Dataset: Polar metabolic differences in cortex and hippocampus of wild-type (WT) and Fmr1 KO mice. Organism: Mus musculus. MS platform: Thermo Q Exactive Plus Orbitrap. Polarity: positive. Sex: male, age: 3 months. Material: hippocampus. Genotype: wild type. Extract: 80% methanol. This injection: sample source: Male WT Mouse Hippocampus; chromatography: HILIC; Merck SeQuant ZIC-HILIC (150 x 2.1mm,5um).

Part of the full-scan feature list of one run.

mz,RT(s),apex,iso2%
345.078,482,2.4e5,-
132.099,484,7.6e5,-
249.155,484,5.6e5,-
87.079,489,6.5e5,-
795.184,490,5.3e5,-
154.059,491,6.8e5,-
136.048,493,5.7e5,-
370.052,497,3.3e5,-
130.069,498,5.2e5,-
115.064,498,2.7e5,-
689.045,501,7.2e5,-
688.892,501,6.6e5,-
814.053,501,6.1e5,-
169.058,501,3.9e5,-
746.215,503,6.6e5,-
746.380,503,5.3e5,-
332.561,504,7.9e5,-
746.299,504,5.2e5,-
132.050,504,4.7e5,-
272.091,506,7.5e5,-
230.096,506,6.7e5,-
130.098,506,2.3e5,-
75.100,506,2.0e5,-
647.134,507,7.1e5,-
397.105,507,5.1e5,-
772.147,507,3.2e5,-
189.123,508,7.1e5,-
120.066,508,5.7e5,-
171.076,508,4.7e5,-
538.530,508,4.2e5,-
173.092,508,4.0e5,-
152.038,510,4.7e5,-
172.060,510,3.9e5,-
156.065,510,3.8e5,-
95.013,510,2.5e5,-
160.108,511,3.8e5,-
143.048,511,2.4e5,-
110.007,511,2.0e5,-
170.093,511,2.0e5,-
92.017,511,1.4e5,-
